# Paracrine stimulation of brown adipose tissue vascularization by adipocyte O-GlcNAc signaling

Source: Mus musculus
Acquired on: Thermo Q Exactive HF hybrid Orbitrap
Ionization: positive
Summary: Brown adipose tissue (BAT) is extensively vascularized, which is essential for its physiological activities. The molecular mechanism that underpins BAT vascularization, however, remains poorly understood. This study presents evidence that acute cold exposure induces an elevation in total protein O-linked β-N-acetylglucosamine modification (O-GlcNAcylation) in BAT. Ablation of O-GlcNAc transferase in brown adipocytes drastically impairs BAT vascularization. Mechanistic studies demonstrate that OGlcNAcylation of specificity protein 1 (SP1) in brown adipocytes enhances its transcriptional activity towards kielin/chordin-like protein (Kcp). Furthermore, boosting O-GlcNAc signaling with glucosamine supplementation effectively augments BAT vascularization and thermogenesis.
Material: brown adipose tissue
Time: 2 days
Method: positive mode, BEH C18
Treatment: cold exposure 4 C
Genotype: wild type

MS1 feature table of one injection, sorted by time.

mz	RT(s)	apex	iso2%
432.238	483	1.2e6	-
251.125	483	9.1e5	-
116.986	484	4.9e6	-
314.269	484	5.7e5	-
251.070	485	2.9e6	-
370.201	485	2.3e6	-
342.170	485	1.9e6	-
311.128	485	9.5e5	-
223.076	485	7.2e5	-
363.099	485	5.6e5	-
453.168	485	4.9e5	-
236.088	485	3.7e5	-
221.154	485	3.7e5	-
437.194	485	4.9e6	4
149.096	485	2.1e6	4
309.206	485	7.7e5	-
460.270	485	7.6e5	-
237.146	486	1.1e6	-
116.986	487	4.9e6	-
344.189	487	4.7e5	-
141.959	487	5.1e6	-
87.081	487	3.2e6	-
143.959	487	2.9e6	-
140.962	487	2.5e6	-
207.159	487	2.0e6	-
125.986	487	1.6e6	-
175.985	487	1.4e6	-
270.243	487	1.1e6	-
79.559	487	7.7e5	-
100.957	487	5.4e5	-
292.224	487	5.0e5	-
304.230	488	8.1e5	-
186.981	488	5.9e5	-
310.238	488	4.4e5	-
346.331	488	1.2e6	-
449.195	488	6.4e5	-
319.254	488	6.2e5	-
268.227	488	5.6e5	-
332.219	488	4.0e5	-
79.560	489	4.0e6	-
657.458	489	3.7e6	-
358.234	489	2.6e6	-
356.197	489	2.5e6	-
434.220	489	2.5e6	-
339.220	489	1.5e6	-
100.075	489	1.4e6	-
112.075	489	1.3e6	-
381.250	489	1.2e6	-
79.810	489	1.1e6	-
450.193	489	1.1e6	108
418.243	489	1.0e6	-
356.276	489	1.0e6	-
420.205	489	9.9e5	-
85.054	489	8.2e5	-
79.811	489	7.4e5	-
342.260	489	6.5e5	-
402.194	489	6.4e5	-
361.284	489	6.3e5	-
319.814	489	6.0e5	-
316.680	489	5.8e5	-
85.055	489	5.6e5	-
336.251	489	5.4e5	-
449.185	489	5.0e5	-
459.193	489	5.0e5	-
461.193	489	4.9e5	-
452.231	489	4.7e5	-
418.166	489	4.7e5	-
454.189	489	4.7e5	-
300.231	489	4.5e5	-
324.249	489	3.5e5	-
467.232	489	3.3e5	-
229.141	489	5.1e6	-
359.183	489	4.1e5	-
126.968	490	3.2e5	-
237.146	491	9.2e5	-
215.164	491	5.1e5	-
288.110	491	3.3e5	-
411.272	492	1.4e6	-
335.219	492	4.5e5	-
186.185	492	4.4e5	-
389.290	492	3.9e5	-
371.279	492	3.6e5	-
258.279	492	2.1e6	-
182.985	492	4.8e5	-
209.154	492	3.6e5	-
338.266	493	2.7e6	-
316.285	493	1.8e6	-
298.274	493	1.0e6	-
318.300	493	4.2e5	-
327.078	494	7.9e5	-
280.263	494	5.5e5	-
111.117	494	2.2e6	-
113.096	494	1.7e6	-
127.112	494	1.3e6	-
95.086	494	1.0e6	-
153.089	494	7.0e5	-
81.031	494	5.7e5	-
264.253	494	5.4e5	-
223.064	494	5.0e5	-
307.094	494	4.3e5	-
167.162	494	3.6e5	-
245.106	494	3.5e5	-
139.073	494	3.3e5	-
141.959	495	4.8e6	-
228.269	495	4.0e5	-
291.195	496	3.1e6	-
300.290	496	1.9e6	-
331.188	496	1.7e6	-
214.253	496	6.1e5	-
165.055	496	5.5e5	-
142.159	496	4.4e5	-
253.144	496	4.1e5	-
415.211	497	4.6e6	3
437.193	497	4.2e6	4
432.238	497	2.1e6	-
257.151	497	1.3e6	-
149.096	497	9.3e5	-
460.270	497	7.9e5	-
453.168	497	5.3e5	-
295.227	497	4.7e5	-
351.214	497	3.6e5	-
116.986	498	5.0e6	-
163.076	498	2.6e6	-
161.096	498	2.4e6	-
299.162	498	2.2e6	-
365.136	498	1.6e6	-
184.986	498	1.3e6	-
203.107	498	1.3e6	-
343.154	498	9.0e5	-
311.222	498	6.2e5	-
221.117	498	5.2e5	-
293.211	498	4.6e5	-
198.186	498	1.9e6	-
129.980	498	6.1e5	-
220.167	498	3.6e5	-
440.337	499	8.0e5	-
208.167	499	1.1e6	-
163.112	499	4.7e5	-
301.177	501	4.4e6	-
245.175	501	2.4e6	-
267.157	501	1.9e6	-
107.049	501	1.3e6	-
372.311	501	5.2e5	-
115.039	501	4.1e5	-
363.148	501	3.5e5	-
167.070	501	3.4e5	-
176.128	501	3.2e5	-
335.219	501	5.0e5	-
286.274	502	1.5e6	-
271.167	502	8.6e5	-
415.211	502	2.9e6	3
437.193	502	2.7e6	-
316.284	502	2.3e6	-
338.266	502	2.1e6	-
298.274	502	7.2e5	-
158.972	502	4.6e5	-
270.243	502	3.8e5	-
337.235	503	5.2e5	-
279.232	503	4.0e5	-
294.243	503	1.1e6	-
316.225	503	5.1e5	-
143.997	503	3.6e5	-
75.044	504	2.5e6	-
219.175	504	1.3e6	-
251.201	505	4.2e5	-
125.986	505	1.7e6	-
141.959	506	4.9e6	-
143.959	506	2.7e6	-
388.212	506	2.2e6	-
105.034	506	2.1e6	-
239.162	506	2.1e6	-
199.170	506	1.5e6	-
381.110	506	6.5e5	-
277.086	506	6.3e5	-
707.282	506	4.7e5	-
94.041	506	3.8e5	-
220.573	506	3.8e5	-
416.337	506	5.9e5	-
181.159	507	1.5e6	-
241.180	508	3.7e6	-
223.169	508	3.5e6	-
163.148	508	3.1e6	-
75.044	508	2.8e6	-
258.206	508	1.9e6	-
205.159	508	9.1e5	-
325.132	508	8.3e5	-
277.120	508	6.2e5	-
346.204	508	3.8e5	-
278.248	508	3.4e6	-
106.086	508	8.8e5	-
398.326	508	6.4e5	-
252.196	508	4.3e5	-
134.997	509	9.6e5	-
300.290	509	7.8e5	-
422.327	510	6.4e5	-
143.959	512	2.7e6	-
312.253	512	4.1e5	-
123.117	512	4.1e5	-
269.248	512	4.0e5	-
311.258	512	3.3e6	-
347.279	512	2.8e6	-
353.209	512	1.7e6	-
360.311	512	1.7e6	-
353.200	512	1.3e6	-
369.172	512	1.3e6	86
183.138	512	1.2e6	-
579.293	512	1.2e6	-
223.097	512	1.1e6	-
201.149	512	9.0e5	-
109.101	512	7.7e5	-
615.387	512	7.7e5	-
261.221	512	7.4e5	-
169.123	512	7.3e5	-
651.481	512	7.1e5	-
165.128	512	7.0e5	-
316.179	512	7.0e5	-
145.123	512	6.7e5	-
368.175	512	5.8e5	-
285.167	512	5.7e5	-
215.164	512	5.6e5	-
399.205	512	5.6e5	-
187.133	512	5.4e5	-
153.128	512	5.1e5	-
371.210	512	5.0e5	-
373.168	512	4.7e5	-
147.117	512	4.1e5	-
369.249	512	4.1e5	-
400.191	512	3.8e5	-
135.117	512	3.7e5	-
167.143	512	3.6e5	-
303.148	512	3.5e5	-
199.133	512	3.5e5	-
75.044	513	3.6e6	-
294.243	513	1.3e6	-
177.981	513	6.8e5	-
316.225	513	5.2e5	-
125.986	514	1.6e6	-
259.191	514	1.1e6	-
374.363	514	4.4e5	-
288.253	514	1.1e6	-
267.172	514	8.1e5	-
281.172	514	6.1e5	-
415.212	514	5.9e5	-
448.342	515	2.5e6	-
324.217	516	4.4e6	8
579.294	516	3.8e6	-
317.115	516	1.9e6	-
163.039	516	1.7e6	-
200.201	516	1.7e6	-
181.050	516	1.5e6	-
121.029	516	1.0e6	-
363.112	516	8.9e5	-
379.084	516	7.8e5	-
285.167	516	6.7e5	-
381.084	516	6.7e5	-
132.983	516	5.4e5	-
270.243	516	5.2e5	-
442.353	516	5.1e5	-
363.311	516	4.7e5	-
347.134	516	4.2e5	-
197.581	516	3.9e5	-
378.087	516	3.9e5	-
75.284	516	3.7e5	-
302.070	516	3.3e5	-
141.959	517	4.8e6	-
75.044	517	4.1e6	-
125.986	517	1.7e6	-
145.955	517	1.2e6	-
263.237	517	7.5e5	-
598.409	517	3.7e5	-
298.274	517	4.6e6	-
286.311	517	8.7e5	-
248.201	517	3.7e5	-
277.216	518	1.3e6	-
256.227	518	6.6e5	-
244.227	518	4.4e5	-
251.201	518	4.3e5	-
212.201	518	4.0e6	-
234.183	518	8.3e5	-
383.204	519	1.5e6	-
356.352	519	1.4e6	-
361.222	519	1.1e6	-
378.249	519	4.2e5	-
299.306	519	3.2e5	-
75.044	519	4.0e6	-
279.232	519	2.1e6	-
242.284	519	8.8e5	-
227.201	519	8.2e5	-
328.321	519	7.5e5	-
219.175	519	6.0e5	-
319.224	519	4.2e5	-
209.190	519	3.6e5	-
267.193	519	3.4e5	-
201.204	520	4.1e6	-
271.227	520	7.6e5	-
293.208	520	6.1e5	-
285.242	520	5.1e5	-
253.216	520	3.5e5	-
96.972	520	3.4e5	-
273.185	520	8.7e5	-
265.177	520	7.2e5	-
284.153	520	4.7e5	-
141.959	521	4.8e6	-
278.248	521	4.6e6	-
284.258	521	8.8e5	-
243.196	521	6.0e5	-
221.085	521	4.8e5	-
306.240	521	4.5e5	-
163.061	521	4.2e5	-
261.221	521	4.1e5	-
224.201	522	6.0e5	-
334.214	522	5.9e5	-
178.985	522	4.5e5	-
110.009	522	3.8e5	-
140.962	523	2.8e6	-
125.986	523	1.8e6	-
360.362	523	4.0e5	-
400.342	524	2.0e6	-
341.316	524	1.0e6	-
255.232	525	1.3e6	-
263.237	525	6.7e5	-
343.332	525	4.0e5	-
212.201	525	3.6e5	-
336.230	525	3.2e5	-
75.044	526	4.5e6	-
341.209	526	2.3e6	-
283.206	526	5.3e5	-
252.160	526	3.8e5	-
219.175	526	8.8e5	-
314.305	527	6.7e5	-
223.169	527	4.4e5	-
243.196	527	2.5e6	-
101.096	527	2.1e6	-
183.175	527	1.6e6	-
260.222	527	1.5e6	-
225.185	527	1.5e6	-
207.175	527	1.0e6	-
95.086	527	9.0e5	-
165.164	527	8.5e5	-
327.148	527	7.4e5	-
321.148	527	5.0e5	-
189.164	527	3.9e5	-
389.172	527	3.4e5	-
367.190	527	3.4e5	-
426.358	529	5.0e6	4
273.206	529	4.0e5	-
315.193	529	2.6e6	-
107.049	529	2.0e6	-
181.086	529	7.8e5	-
338.269	529	3.4e5	-
280.263	530	4.1e6	-
309.242	530	8.2e5	-
227.164	530	6.3e5	-
195.138	530	5.0e5	-
295.226	531	4.7e6	-
150.113	531	3.4e6	-
335.219	531	2.4e6	-
277.216	531	2.2e6	13
317.208	531	1.7e6	-
300.289	531	1.1e6	-
444.368	531	1.1e6	-
312.253	531	7.0e5	-
155.107	531	4.2e5	-
322.271	531	4.1e5	-
206.167	531	4.0e5	-
255.232	532	2.7e6	-
237.221	532	5.9e5	-
290.269	532	5.7e5	-
252.196	532	5.1e5	-
503.315	532	4.4e5	-
335.189	532	3.8e5	-
304.248	533	5.1e6	-
287.222	533	2.3e6	-
332.279	533	9.8e5	-
214.217	533	7.6e5	-
227.201	533	4.3e5	-
111.117	533	3.8e6	-
173.985	533	1.1e6	-
149.012	533	1.1e6	-
134.997	533	9.5e5	-
177.007	533	5.6e5	-
172.988	533	5.4e5	-
297.204	534	1.8e6	-
275.222	534	8.1e5	-
257.211	534	4.3e5	-
357.279	535	8.1e5	-
269.211	535	4.7e6	-
403.233	535	4.6e6	-
291.193	535	4.5e6	-
425.215	535	3.5e6	-
251.201	535	1.8e6	-
286.238	535	1.4e6	-
130.988	535	1.3e6	-
191.180	535	9.4e5	-
253.216	535	7.0e5	-
209.190	535	6.4e5	-
314.342	535	5.9e5	-
293.208	535	5.6e5	-
353.163	535	5.5e5	-
329.159	535	5.4e5	-
